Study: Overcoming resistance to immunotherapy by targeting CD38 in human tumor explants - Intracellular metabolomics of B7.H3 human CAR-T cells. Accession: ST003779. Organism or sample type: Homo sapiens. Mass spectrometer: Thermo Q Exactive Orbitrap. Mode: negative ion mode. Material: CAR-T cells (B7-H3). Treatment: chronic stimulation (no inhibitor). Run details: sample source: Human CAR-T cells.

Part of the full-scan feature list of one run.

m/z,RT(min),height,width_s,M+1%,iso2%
301.065,9.97,2.8e5,7,-,-
276.931,9.97,2.4e5,42,-,-
288.949,9.99,4.8e5,34,-,-
558.065,9.99,2.4e5,13,-,-
178.035,9.99,1.8e5,36,-,-
300.049,9.99,1.7e5,12,-,-
159.022,10.01,4.9e5,9,-,-
88.040,10.01,3.8e5,12,-,-
459.007,10.01,2.7e5,29,-,-
480.183,10.01,2.6e5,13,-,-
154.012,10.03,7.6e5,9,-,-
292.060,10.03,4.2e5,7,-,-
188.067,10.03,4.2e5,16,-,-
287.049,10.03,3.7e5,7,-,-
210.972,10.03,3.3e5,36,-,-
136.037,10.03,3.2e5,9,-,-
213.001,10.03,2.5e5,10,-,-
92.047,10.03,1.7e5,12,-,-
334.125,10.03,1.7e5,9,-,-
193.061,10.05,2.6e5,10,-,-
194.905,10.05,2.3e5,30,-,-
170.997,10.05,2.0e5,38,-,-
212.020,10.07,4.2e5,13,-,-
181.014,10.07,1.9e5,29,-,-
363.033,10.09,9.3e5,9,15,-
192.988,10.09,3.8e5,9,-,-
248.983,10.09,3.4e5,10,-,-
335.062,10.09,3.1e5,20,-,-
324.086,10.09,2.6e5,10,-,-
319.030,10.09,2.2e5,21,-,-
477.069,10.09,2.0e5,13,-,-
326.961,10.09,1.8e5,9,-,-
282.993,10.09,1.7e5,35,-,-
247.093,10.11,1.0e6,14,11,-
102.019,10.11,4.4e5,24,-,-
358.052,10.11,3.5e5,9,-,-
381.030,10.11,2.9e5,29,-,-
259.057,10.13,9.3e5,12,12,-
336.071,10.13,3.2e5,7,-,-
407.083,10.13,2.2e5,42,-,-
333.074,10.13,2.1e5,10,-,-
335.090,10.13,1.9e5,12,-,-
338.090,10.13,1.9e5,15,-,-
243.025,10.13,1.8e5,12,-,-
380.034,10.13,1.8e5,14,-,-
347.007,10.13,1.7e5,19,-,-
336.109,10.15,1.4e6,10,-,-
395.064,10.15,4.3e5,14,-,-
271.104,10.15,3.3e5,13,-,-
291.035,10.15,3.2e5,24,-,-
306.063,10.15,2.1e5,12,-,-
346.056,10.15,1.7e5,19,-,-
461.074,10.15,1.7e5,19,-,-
338.021,10.17,6.0e5,13,-,-
199.024,10.17,4.5e5,23,-,-
345.011,10.17,3.5e5,16,-,-
289.020,10.17,3.1e5,16,-,-
248.038,10.17,2.6e5,16,-,-
469.083,10.17,1.7e5,16,-,-
127.999,10.18,8.4e5,42,-,-
256.046,10.18,8.1e5,12,17,-
96.977,10.18,7.2e5,138,-,-
164.063,10.18,3.6e5,19,-,-
283.067,10.18,2.9e5,19,-,-
428.026,10.18,2.1e5,10,-,-
218.030,10.20,1.3e6,63,11,-
346.007,10.20,1.3e6,16,-,-
267.033,10.20,5.9e5,17,-,-
364.985,10.20,4.8e5,38,-,-
442.962,10.20,4.0e5,39,-,-
190.052,10.20,3.9e5,16,-,-
487.099,10.20,3.4e5,10,-,-
291.083,10.20,2.9e5,14,-,-
307.030,10.20,2.1e5,15,-,-
276.072,10.20,1.8e5,24,-,-
375.057,10.20,1.8e5,31,-,-
423.985,10.20,1.7e5,16,-,-
302.051,10.22,5.0e5,17,-,-
329.120,10.22,4.2e5,13,-,-
202.012,10.22,3.2e5,16,-,-
166.998,10.22,2.9e5,12,-,-
227.019,10.22,2.8e5,10,-,-
279.083,10.22,2.5e5,13,-,-
367.076,10.22,2.5e5,13,-,-
189.051,10.22,2.4e5,32,-,-
381.069,10.22,2.0e5,14,-,-
284.973,10.22,1.8e5,15,-,-
99.009,10.24,1.3e6,13,-,-
277.943,10.24,4.6e5,15,-,-
538.147,10.24,3.2e5,9,-,-
226.030,10.24,2.7e5,17,-,-
389.057,10.24,1.8e5,16,-,-
317.050,10.24,1.8e5,41,-,-
290.012,10.24,1.8e5,17,-,-
74.025,10.26,5.5e5,16,-,-
373.084,10.26,4.2e5,13,-,-
302.533,10.26,3.2e5,12,-,-
359.087,10.26,2.5e5,9,-,-
261.025,10.26,1.7e5,24,-,-
363.073,10.28,9.2e5,20,-,-
193.035,10.28,2.1e5,10,-,-
565.112,10.28,1.7e5,9,-,-
269.029,10.28,1.7e5,17,-,-
301.067,10.30,1.0e6,12,15,-
219.051,10.30,9.8e5,10,9,-
378.065,10.30,7.7e5,12,20,9
202.035,10.30,4.7e5,10,-,-
396.076,10.30,3.5e5,13,-,-
355.051,10.30,3.3e5,27,-,-
165.053,10.30,2.0e5,16,-,-
298.054,10.30,1.9e5,12,-,-
411.078,10.30,1.9e5,10,-,-
318.094,10.30,1.9e5,14,-,-
228.051,10.32,7.9e5,13,11,-
316.065,10.32,6.5e5,12,-,-
196.025,10.32,5.4e5,13,-,-
371.046,10.32,3.4e5,20,-,-
98.025,10.32,3.3e5,29,-,-
147.023,10.32,1.9e5,8,-,-
381.083,10.34,4.1e5,12,-,-
613.141,10.34,2.1e5,10,-,-
303.035,10.34,2.1e5,19,-,-
339.056,10.36,4.5e5,13,-,-
246.109,10.36,4.4e5,17,-,-
340.026,10.36,3.1e5,8,-,-
361.017,10.38,2.1e5,8,-,-
371.974,10.40,4.3e5,78,-,-
446.074,10.40,2.8e5,9,-,-
157.014,10.40,2.6e5,14,-,-
405.028,10.42,1.1e6,23,-,-
343.028,10.42,8.7e5,22,18,-
91.022,10.42,5.3e5,459,-,-
144.006,10.42,4.1e5,56,-,-
147.023,10.42,3.8e5,12,-,-
163.113,10.42,3.6e5,432,-,-
343.041,10.42,3.5e5,13,-,-
115.076,10.42,2.6e5,436,-,-
361.039,10.44,7.2e5,20,-,-
151.051,10.44,3.5e5,17,-,-
299.038,10.44,3.1e5,24,-,-
129.024,10.44,3.0e5,23,-,-
181.061,10.44,2.6e5,15,-,-
231.051,10.44,2.0e5,21,-,-
90.971,10.44,1.8e5,98,-,-
365.053,10.45,6.6e5,19,-,-
486.023,10.45,3.3e5,19,-,-
304.989,10.45,2.9e5,21,-,-
421.072,10.45,2.8e5,17,-,-
327.046,10.45,1.8e5,7,-,-
435.058,10.45,1.7e5,23,-,-
418.043,10.45,1.7e5,17,-,-
436.053,10.45,1.7e5,17,-,-
164.980,10.45,1.7e5,15,-,-
146.975,10.47,3.0e5,24,-,-
251.003,10.47,2.7e5,26,-,-
366.989,10.47,2.2e5,20,-,-
441.049,10.49,1.0e6,17,-,-
130.998,10.49,6.8e5,27,-,-
443.013,10.49,6.7e5,16,-,-
293.996,10.49,5.8e5,26,-,-
213.001,10.49,5.3e5,23,-,-
129.024,10.49,3.4e5,15,-,-
129.014,10.49,3.0e5,15,-,-
173.026,10.49,2.7e5,17,-,-
301.017,10.49,2.1e5,14,-,-
211.072,10.49,2.1e5,10,-,-
504.033,10.49,1.7e5,16,-,-
487.020,10.51,1.4e6,20,23,-
363.037,10.51,8.6e5,22,15,-
505.030,10.51,7.5e5,16,24,-
319.047,10.51,4.2e5,12,-,-
251.017,10.51,3.8e5,21,-,-
208.046,10.51,2.9e5,14,-,-
520.990,10.51,2.8e5,13,-,-
421.002,10.51,2.1e5,17,-,-
425.003,10.53,1.4e6,17,16,11
83.014,10.53,1.3e6,21,-,-
217.016,10.53,1.3e6,19,9,-
71.014,10.53,1.1e6,27,-,-
73.029,10.53,8.7e5,21,-,-
429.057,10.53,7.9e5,14,14,-
347.042,10.53,5.6e5,19,15,-
381.048,10.53,5.2e5,21,-,-
502.979,10.53,4.5e5,15,19,-
362.041,10.53,3.2e5,19,-,-
619.039,10.53,3.1e5,15,-,-
168.954,10.53,2.2e5,26,-,-
523.041,10.53,1.7e5,13,-,-
281.027,10.55,6.9e5,21,-,-
439.012,10.55,2.3e5,17,-,-
124.019,10.55,2.2e5,13,-,-
655.059,10.55,2.1e5,16,-,-
637.048,10.57,2.9e5,16,-,-
250.986,10.57,2.8e5,26,-,-
228.996,10.57,2.0e5,12,-,-
396.046,10.57,2.0e5,14,-,-
424.041,10.59,1.1e6,14,-,-
395.027,10.59,7.0e5,29,-,-
397.042,10.59,5.8e5,16,19,69
191.029,10.59,4.8e5,14,-,-
